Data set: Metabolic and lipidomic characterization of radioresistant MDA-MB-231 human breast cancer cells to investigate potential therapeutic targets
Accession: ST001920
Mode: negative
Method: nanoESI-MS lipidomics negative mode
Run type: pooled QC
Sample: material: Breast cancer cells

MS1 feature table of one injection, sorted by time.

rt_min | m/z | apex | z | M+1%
0.06 | 721.6 | 2.8e3 | - | -
0.06 | 582.2 | 6.2e3 | - | -
0.06 | 886.6 | 5.7e3 | - | -
0.06 | 510.1 | 3.9e3 | - | -
0.06 | 611.5 | 4.6e3 | - | -
0.06 | 588.4 | 3.5e3 | - | -
0.06 | 775.6 | 3.3e3 | - | -
0.07 | 576.1 | 4.8e3 | - | -
0.07 | 806.6 | 4.5e3 | - | -
0.07 | 776.5 | 4.2e3 | - | -
0.07 | 635.3 | 3.7e3 | - | -
0.07 | 639.3 | 2.9e3 | - | -
0.07 | 606.6 | 5.6e3 | - | -
0.07 | 632.7 | 4.0e3 | - | -
0.07 | 750.6 | 3.4e3 | - | -
0.07 | 636.6 | 3.0e3 | - | -
0.07 | 624.3 | 2.9e3 | - | -
0.07 | 606.3 | 4.5e3 | - | -
0.07 | 810.5 | 4.4e3 | - | -
0.07 | 775.6 | 4.4e3 | - | -
0.07 | 551.3 | 3.9e3 | - | -
0.07 | 484.2 | 2.9e3 | - | -
0.07 | 509.3 | 5.9e3 | - | -
0.07 | 557.2 | 4.9e3 | - | -
0.07 | 836.5 | 4.4e3 | - | -
0.07 | 883.6 | 2.9e3 | - | -
0.08 | 761.4 | 6.0e3 | - | -
0.08 | 863.6 | 5.6e3 | 1 | 66
0.08 | 550.2 | 5.1e3 | - | -
0.08 | 637.0 | 3.5e3 | - | -
0.08 | 630.0 | 3.2e3 | - | -
0.08 | 568.6 | 5.9e3 | - | -
0.08 | 508.7 | 4.7e3 | - | -
0.08 | 819.4 | 4.3e3 | - | -
0.08 | 632.9 | 4.3e3 | - | -
0.08 | 1067.8 | 4.0e3 | - | -
0.08 | 624.2 | 3.4e3 | - | -
0.08 | 577.5 | 3.1e3 | - | -
0.08 | 623.5 | 2.9e3 | - | -
0.08 | 568.1 | 7.4e3 | - | -
0.08 | 565.8 | 7.1e3 | - | -
0.08 | 748.5 | 5.9e3 | - | -
0.08 | 718.6 | 5.5e3 | - | -
0.08 | 759.2 | 5.4e3 | - | -
0.08 | 567.5 | 3.5e3 | - | -
0.08 | 1039.4 | 3.2e3 | - | -
0.08 | 790.4 | 5.7e3 | 1 | 47
0.08 | 805.6 | 3.8e3 | - | -
0.08 | 838.4 | 3.2e3 | - | -
0.08 | 871.6 | 3.1e3 | - | -
0.09 | 600.1 | 4.2e3 | 1 | 55
0.09 | 600.3 | 3.7e3 | 1 | 63
0.09 | 774.5 | 3.1e3 | - | -
0.09 | 549.0 | 3.0e3 | - | -
0.09 | 642.3 | 2.8e3 | - | -
0.09 | 559.3 | 6.8e3 | - | -
0.09 | 533.9 | 4.3e3 | - | -
0.09 | 831.3 | 3.7e3 | - | -
0.09 | 558.2 | 3.7e3 | - | -
0.09 | 640.0 | 3.6e3 | - | -
0.09 | 1035.3 | 2.8e3 | - | -
0.09 | 833.5 | 4.4e3 | - | -
0.09 | 1040.9 | 3.4e3 | 1 | 98
0.09 | 844.5 | 3.4e3 | - | -
0.09 | 812.5 | 2.8e3 | - | -
0.09 | 806.8 | 5.2e3 | - | -
0.09 | 783.7 | 4.4e3 | - | -
0.09 | 810.5 | 3.7e3 | 1 | 57
0.09 | 607.5 | 3.6e3 | - | -
0.09 | 614.5 | 3.2e3 | - | -
0.09 | 614.1 | 5.2e3 | - | -
0.09 | 776.5 | 3.4e3 | - | -
0.09 | 633.3 | 3.1e3 | - | -
0.09 | 744.6 | 3.1e3 | - | -
0.09 | 626.1 | 2.9e3 | - | -
0.09 | 532.7 | 2.8e3 | - | -
0.10 | 588.8 | 4.5e3 | - | -
0.10 | 510.0 | 4.4e3 | - | -
0.10 | 774.4 | 3.3e3 | - | -
0.10 | 631.4 | 2.8e3 | - | -
0.10 | 578.1 | 6.3e3 | - | -
0.10 | 864.7 | 4.8e3 | - | -
0.10 | 819.5 | 4.7e3 | - | -
0.10 | 632.0 | 4.6e3 | - | -
0.10 | 837.5 | 3.7e3 | - | -
0.10 | 791.4 | 3.3e3 | - | -
0.10 | 575.2 | 2.9e3 | - | -
0.10 | 808.6 | 5.7e3 | - | -
0.10 | 593.4 | 5.2e3 | - | -
0.10 | 598.1 | 3.7e3 | - | -
0.10 | 641.0 | 3.0e3 | - | -
0.10 | 1086.2 | 3.0e3 | - | -
0.10 | 814.7 | 2.9e3 | - | -
0.10 | 611.7 | 6.8e3 | - | -
0.10 | 577.3 | 3.8e3 | - | -
0.10 | 836.0 | 3.2e3 | - | -
0.10 | 1036.6 | 3.0e3 | - | -
0.10 | 790.4 | 6.5e3 | - | -
0.10 | 580.3 | 5.2e3 | - | -
0.10 | 595.6 | 4.7e3 | - | -
